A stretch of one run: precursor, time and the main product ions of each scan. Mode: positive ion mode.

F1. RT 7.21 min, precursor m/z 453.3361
|peak_mz|Abund|
|:-:|:-:|
|183.116|27|
|186.141|33|
|187.145|36|
|193.125|60|
|197.138|33|
|201.165|98|
|202.166|44|
|203.141|27|
|203.182|54|
|205.157|34|
|221.124|26|
|223.153|29|
|227.179|50|
|229.194|27|
|233.150|100|
|243.176|31|
|245.185|33|
|271.219|27|
|273.188|35|
|295.011|31|
|315.004|28|
|337.229|29|
|337.273|29|
|387.269|29|
|407.326|38|
|435.319|63|
|436.333|40|
|453.340|92|

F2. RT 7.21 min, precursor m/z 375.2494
|peak_mz|Abund|
|:-:|:-:|
|187.146|12|
|211.147|10|
|221.025|11|
|250.168|12|
|284.262|15|
|296.024|15|
|310.176|7|
|331.250|7|
|335.160|13|
|373.262|10|
|375.251|100|

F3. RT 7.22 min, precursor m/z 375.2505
|peak_mz|Abund|
|:-:|:-:|
|185.129|9|
|222.269|5|
|228.983|13|
|247.090|9|
|249.107|13|
|289.219|9|
|293.202|11|
|299.253|8|
|302.184|11|
|307.030|13|
|336.090|10|
|341.228|10|
|373.224|11|
|375.248|100|

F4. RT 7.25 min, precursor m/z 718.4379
|peak_mz|Abund|
|:-:|:-:|
|184.073|6|
|195.008|3|
|212.132|1|
|215.180|1|
|225.167|1|
|311.270|1|
|361.246|1|
|382.674|2|
|394.198|1|
|399.335|1|
|416.727|1|
|427.223|1|
|453.175|1|
|468.326|1|
|499.187|1|
|547.709|1|
|549.488|2|
|570.222|1|
|603.335|1|
|605.351|11|
|606.352|3|
|606.471|1|
|625.739|1|
|674.420|2|
|688.417|1|
|700.420|1|
|707.257|1|
|718.435|100|

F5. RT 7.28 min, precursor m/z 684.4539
|peak_mz|Abund|
|:-:|:-:|
|184.075|71|
|201.116|18|
|208.212|16|
|216.148|16|
|238.215|15|
|242.156|15|
|261.037|16|
|266.210|100|
|270.144|39|
|284.219|57|
|285.116|17|
|325.249|51|
|335.238|38|
|353.243|53|
|401.249|17|
|404.250|67|
|405.257|32|
|420.245|15|
|422.265|70|
|423.270|22|
|440.275|50|
|446.303|16|
|457.301|15|
|466.216|16|
|507.353|20|
|536.358|17|
|615.183|16|
|681.473|19|

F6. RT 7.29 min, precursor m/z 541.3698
|peak_mz|Abund|
|:-:|:-:|
|177.054|6|
|183.115|5|
|205.200|6|
|211.147|5|
|253.018|4|
|262.149|5|
|268.132|5|
|269.145|5|
|300.110|4|
|303.151|6|
|322.278|6|
|348.220|4|
|374.227|4|
|455.072|7|
|457.122|4|
|464.253|4|
|477.289|4|
|479.346|9|
|484.146|6|
|484.347|5|
|498.190|5|
|499.108|10|
|507.178|4|
|526.412|4|
|539.293|4|
|539.326|6|
|539.434|4|
|541.366|100|

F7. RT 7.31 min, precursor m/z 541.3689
|peak_mz|Abund|
|:-:|:-:|
|189.176|7|
|191.108|7|
|199.147|9|
|203.109|6|
|203.179|7|
|235.167|15|
|243.136|6|
|251.126|8|
|261.148|10|
|291.164|6|
|315.146|7|
|328.062|8|
|329.206|6|
|339.250|6|
|348.008|6|
|349.294|8|
|359.310|7|
|381.355|7|
|423.085|7|
|456.336|7|
|471.098|6|
|479.357|6|
|481.369|6|
|491.271|7|
|499.100|12|
|526.392|11|
|539.229|13|
|541.372|100|

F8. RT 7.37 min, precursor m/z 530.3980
|peak_mz|Abund|
|:-:|:-:|
|175.112|6|
|193.122|6|
|194.073|7|
|208.141|6|
|215.138|5|
|218.190|7|
|243.062|5|
|243.211|6|
|245.160|8|
|280.144|7|
|296.251|5|
|301.127|4|
|334.134|5|
|337.163|5|
|343.217|6|
|349.217|8|
|360.319|8|
|369.039|4|
|428.307|6|
|461.338|6|
|469.374|6|
|497.300|4|
|510.551|5|
|513.142|13|
|527.386|7|
|528.273|5|
|528.380|10|
|530.393|100|

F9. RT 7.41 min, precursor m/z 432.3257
|peak_mz|Abund|
|:-:|:-:|
|171.113|13|
|188.155|18|
|201.168|19|
|206.127|16|
|213.127|17|
|219.095|12|
|225.159|15|
|230.162|13|
|231.208|18|
|247.205|18|
|249.208|12|
|253.195|26|
|283.216|17|
|299.237|18|
|320.127|20|
|323.267|17|
|331.214|12|
|351.144|16|
|355.220|11|
|366.205|10|
|370.131|11|
|375.342|16|
|389.305|15|
|401.326|13|
|401.402|14|
|429.374|13|
|430.312|20|
|432.328|100|

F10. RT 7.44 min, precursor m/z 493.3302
|peak_mz|Abund|
|:-:|:-:|
|179.058|72|
|191.077|50|
|197.130|46|
|205.016|100|
|209.116|85|
|219.143|58|
|255.140|69|
|285.221|54|
|291.200|48|
|295.240|76|
|351.263|71|
|381.248|66|
|384.306|78|
|437.217|55|
|440.352|66|
|442.828|76|
|449.325|55|
|455.128|64|
|459.366|50|
|459.792|89|
|472.323|76|
|473.372|72|
|475.309|53|
|476.442|51|
|477.341|56|
|478.051|57|
|490.394|70|
|491.306|62|

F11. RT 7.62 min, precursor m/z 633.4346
|peak_mz|Abund|
|:-:|:-:|
|174.101|6|
|203.056|5|
|220.203|6|
|233.209|4|
|259.199|5|
|278.172|11|
|287.113|4|
|295.060|5|
|302.968|6|
|304.100|6|
|323.057|5|
|338.120|6|
|359.250|7|
|381.195|5|
|455.353|5|
|493.410|4|
|509.731|4|
|515.297|6|
|522.233|7|
|558.305|5|
|573.349|6|
|574.347|19|
|579.409|5|
|603.268|5|
|617.428|5|
|629.522|6|
|631.408|13|
|633.430|100|

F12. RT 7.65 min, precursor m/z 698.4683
|peak_mz|Abund|
|:-:|:-:|
|222.096|25|
|231.175|34|
|232.174|17|
|240.095|24|
|243.235|16|
|256.127|62|
|266.161|16|
|294.243|96|
|312.256|48|
|335.189|16|
|337.291|17|
|353.284|15|
|361.267|17|
|363.265|48|
|381.276|54|
|405.232|16|
|432.285|96|
|450.296|100|
|451.293|31|
|468.309|39|
|486.312|16|
|511.313|18|
|523.479|38|
|539.372|17|
|567.377|24|
|568.379|17|
|575.502|19|
|636.224|16|

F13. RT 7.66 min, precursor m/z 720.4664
|peak_mz|Abund|
|:-:|:-:|
|171.076|16|
|184.073|100|
|185.080|25|
|185.138|12|
|195.007|38|
|209.167|15|
|262.175|14|
|305.012|13|
|337.310|12|
|368.720|17|
|427.221|12|
|474.300|15|
|477.329|12|
|523.467|13|
|549.514|19|
|561.770|15|
|577.519|25|
|578.514|18|
|585.392|12|
|603.220|12|
|604.269|14|
|607.374|22|
|621.451|13|
|658.371|13|
|660.365|19|
|667.150|12|
|678.626|12|
|702.432|18|

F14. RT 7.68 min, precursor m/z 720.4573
|peak_mz|Abund|
|:-:|:-:|
|184.075|34|
|195.009|12|
|202.130|6|
|203.184|6|
|205.094|6|
|213.173|8|
|227.939|7|
|231.146|6|
|233.226|7|
|249.184|6|
|268.192|5|
|281.183|6|
|286.179|6|
|309.201|8|
|336.257|5|
|401.127|7|
|412.375|7|
|429.444|7|
|476.192|9|
|522.366|6|
|523.468|11|
|566.745|7|
|600.352|11|
|607.378|15|
|608.375|7|
|660.363|14|
|717.488|12|
|720.452|100|

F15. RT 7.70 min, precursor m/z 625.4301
|peak_mz|Abund|
|:-:|:-:|
|177.127|13|
|203.140|12|
|205.123|18|
|217.171|10|
|220.948|9|
|227.176|13|
|231.170|10|
|241.195|11|
|245.156|11|
|247.240|10|
|255.218|20|
|269.191|11|
|285.263|11|
|357.273|10|
|381.350|84|
|382.357|30|
|391.331|21|
|399.359|75|
|400.360|24|
|409.345|66|
|410.350|15|
|427.357|100|
|428.360|59|
|429.360|12|
|445.376|19|
|553.221|10|
|622.023|16|
|623.401|10|

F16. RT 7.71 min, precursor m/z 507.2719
|peak_mz|Abund|
|:-:|:-:|
|174.973|3|
|177.136|3|
|202.050|4|
|203.172|3|
|211.148|3|
|273.109|4|
|274.111|3|
|277.165|4|
|282.278|5|
|283.237|4|
|294.171|4|
|313.181|4|
|319.168|3|
|332.189|3|
|359.179|3|
|383.244|4|
|399.182|3|
|405.149|2|
|415.178|4|
|421.263|2|
|446.220|5|
|450.303|2|
|476.429|4|
|504.319|3|
|505.289|3|
|505.335|3|
|505.377|5|
|507.271|100|

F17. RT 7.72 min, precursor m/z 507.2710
|peak_mz|Abund|
|:-:|:-:|
|178.143|8|
|182.006|4|
|185.137|5|
|193.098|5|
|201.125|4|
|211.219|4|
|216.067|4|
|235.139|5|
|265.178|4|
|268.112|5|
|275.271|8|
|295.167|4|
|298.177|5|
|337.172|4|
|337.314|6|
|351.154|5|
|359.176|4|
|416.348|4|
|425.337|4|
|428.127|5|
|434.321|4|
|455.300|4|
|463.280|5|
|489.313|7|
|491.449|4|
|504.332|7|
|504.428|4|
|507.272|100|

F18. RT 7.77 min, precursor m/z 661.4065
|peak_mz|Abund|
|:-:|:-:|
|192.176|9|
|209.154|10|
|233.188|8|
|257.224|8|
|289.176|8|
|291.237|9|
|307.146|9|
|329.090|8|
|365.275|7|
|379.208|11|
|395.206|8|
|400.077|9|
|423.334|7|
|432.253|8|
|441.336|9|
|453.292|8|
|479.345|9|
|480.239|7|
|481.362|20|
|482.361|10|
|487.235|8|
|491.174|8|
|507.352|7|
|543.170|8|
|629.459|8|
|645.899|10|
|659.385|16|
|661.401|100|

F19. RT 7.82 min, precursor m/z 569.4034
|peak_mz|Abund|
|:-:|:-:|
|184.092|5|
|261.058|7|
|263.126|8|
|277.160|6|
|291.198|5|
|297.160|8|
|325.209|5|
|336.143|6|
|337.919|6|
|353.345|5|
|395.110|5|
|398.039|6|
|403.257|5|
|410.217|5|
|415.026|6|
|450.700|6|
|467.211|6|
|479.205|5|
|488.372|7|
|495.314|7|
|517.301|5|
|532.300|5|
|532.339|6|
|549.359|5|
|552.301|7|
|567.359|7|
|567.410|6|
|569.402|100|

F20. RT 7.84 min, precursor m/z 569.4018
|peak_mz|Abund|
|:-:|:-:|
|185.077|11|
|195.092|9|
|202.130|7|
|209.105|7|
|218.055|8|
|234.075|10|
|239.235|11|
|244.142|8|
|266.209|8|
|280.162|8|
|316.191|7|
|332.179|7|
|374.109|8|
|381.353|10|
|442.269|10|
|447.112|12|
|467.803|11|
|485.251|13|
|488.223|8|
|491.276|10|
|501.260|11|
|513.277|7|
|513.328|8|
|535.424|9|
|549.340|8|
|567.392|10|
|567.455|8|
|569.396|100|

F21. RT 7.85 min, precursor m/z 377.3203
|peak_mz|Abund|
|:-:|:-:|
|176.153|10|
|195.114|9|
|197.133|10|
|199.151|13|
|200.155|11|
|209.136|11|
|211.146|15|
|213.158|11|
|226.163|10|
|249.019|15|
|249.161|10|
|251.175|18|
|252.224|9|
|253.193|13|
|255.207|15|
|255.288|5|
|256.133|11|
|279.161|10|
|293.220|13|
|311.295|18|
|319.118|10|
|332.123|9|
|358.350|10|
|377.323|100|

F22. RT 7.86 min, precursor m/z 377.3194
|peak_mz|Abund|
|:-:|:-:|
|184.078|8|
|192.092|14|
|197.131|13|
|199.146|23|
|205.200|15|
|216.036|15|
|217.122|12|
|238.156|14|
|251.178|16|
|255.138|11|
|291.140|14|
|321.255|11|
|333.137|13|
|350.850|19|
|357.147|15|
|375.239|20|
|377.317|100|

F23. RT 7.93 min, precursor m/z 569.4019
|peak_mz|Abund|
|:-:|:-:|
|177.050|5|
|229.152|4|
|239.175|4|
|242.116|3|
|245.144|4|
|277.149|4|
|282.269|4|
|283.175|3|
|311.288|3|
|321.104|3|
|345.149|3|
|348.213|4|
|353.088|3|
|375.214|4|
|381.205|4|
|402.312|4|
|417.371|2|
|440.361|3|
|457.379|3|
|461.334|3|
|501.335|3|
|506.293|3|
|512.351|6|
|530.304|4|
|531.357|6|
|551.314|3|
|567.480|5|
|569.400|100|

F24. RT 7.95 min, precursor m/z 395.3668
|peak_mz|Abund|
|:-:|:-:|
|174.102|13|
|184.073|13|
|185.133|28|
|187.147|26|
|199.144|14|
|205.196|17|
|213.164|23|
|213.957|16|
|214.942|12|
|229.098|13|
|231.210|14|
|241.196|30|
|246.986|15|
|254.205|16|
|261.261|14|
|264.185|18|
|286.000|14|
|301.300|16|
|313.296|27|
|329.322|19|
|349.173|12|
|351.178|14|
|362.296|21|
|375.298|18|
|379.286|12|
|379.321|15|
|393.208|23|
|395.367|100|

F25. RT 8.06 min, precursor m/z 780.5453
|peak_mz|Abund|
|:-:|:-:|
|184.073|100|
|185.080|11|
|230.159|13|
|233.117|11|
|237.092|9|
|300.147|12|
|313.270|11|
|315.899|11|
|388.152|10|
|411.356|11|
|421.137|10|
|429.380|10|
|465.330|11|
|466.320|14|
|467.371|75|
|468.376|26|
|500.766|10|
|518.342|10|
|521.416|11|
|551.387|12|
|571.469|14|
|589.482|37|
|629.880|12|
|630.408|29|
|632.422|11|
|665.378|13|
|711.484|11|
|777.428|15|

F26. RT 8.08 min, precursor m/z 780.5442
|peak_mz|Abund|
|:-:|:-:|
|184.074|100|
|185.088|13|
|251.084|12|
|275.271|10|
|294.251|12|
|346.124|10|
|412.361|14|
|467.371|46|
|468.268|11|
|468.367|10|
|501.341|9|
|508.394|10|
|526.239|14|
|532.265|11|
|571.473|19|
|589.479|18|
|599.425|11|
|630.412|24|
|637.381|11|
|642.085|10|
|646.347|11|
|692.464|10|
|693.994|18|
|702.144|10|
|727.450|10|
|777.454|13|
|778.471|12|
|778.525|16|

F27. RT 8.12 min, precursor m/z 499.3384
|peak_mz|Abund|
|:-:|:-:|
|179.067|20|
|211.100|19|
|219.071|16|
|221.162|12|
|224.112|16|
|231.143|15|
|237.141|18|
|239.056|21|
|259.239|13|
|271.199|14|
|285.108|17|
|303.235|14|
|329.188|20|
|384.330|12|
|385.312|40|
|386.315|45|
|389.348|15|
|395.483|14|
|399.323|16|
|417.338|19|
|438.455|13|
|443.354|16|
|463.346|16|
|465.257|11|
|465.293|14|
|481.329|11|
|482.336|12|
|499.338|100|

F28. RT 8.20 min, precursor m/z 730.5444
|peak_mz|Abund|
|:-:|:-:|
|184.071|32|
|185.091|9|
|195.006|16|
|219.212|10|
|241.192|14|
|260.231|17|
|261.223|20|
|272.257|16|
|273.152|9|
|278.248|41|
|296.252|11|
|356.276|12|
|425.313|11|
|479.348|11|
|511.710|9|
|514.463|16|
|532.461|20|
|537.484|16|
|550.483|100|
|551.483|53|
|552.483|11|
|568.483|11|
|569.500|13|
|587.497|15|
|706.511|10|
|709.410|10|
|727.510|9|
|728.461|9|

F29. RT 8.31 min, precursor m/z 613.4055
|peak_mz|Abund|
|:-:|:-:|
|179.029|4|
|203.105|5|
|282.137|4|
|289.125|4|
|355.171|4|
|394.357|6|
|412.368|4|
|433.313|4|
|439.356|5|
|472.252|5|
|479.360|4|
|487.277|4|
|502.259|4|
|536.288|6|
|537.229|4|
|539.240|40|
|540.259|12|
|541.250|7|
|550.257|4|
|567.292|24|
|567.362|4|
|568.289|6|
|571.404|4|
|604.467|4|
|610.351|6|
|611.285|11|
|611.342|6|
|613.406|100|

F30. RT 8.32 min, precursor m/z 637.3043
|peak_mz|Abund|
|:-:|:-:|
|337.024|24|
|338.030|4|
|393.085|27|
|394.089|6|
|469.117|7|
|525.179|45|
|526.185|14|
|537.250|8|
|551.263|6|
|552.271|48|
|553.276|13|
|579.255|6|
|581.243|100|
|582.247|33|
|583.245|8|
|607.256|6|
|637.304|7|

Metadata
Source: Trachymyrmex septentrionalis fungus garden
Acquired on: maXis
Study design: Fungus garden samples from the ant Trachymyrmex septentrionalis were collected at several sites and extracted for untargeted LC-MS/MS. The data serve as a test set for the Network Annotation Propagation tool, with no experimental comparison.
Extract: dichloromethane/methanol
Material: fungus garden
Method: C18 reversed phase, ESI, maXis Q-TOF
Data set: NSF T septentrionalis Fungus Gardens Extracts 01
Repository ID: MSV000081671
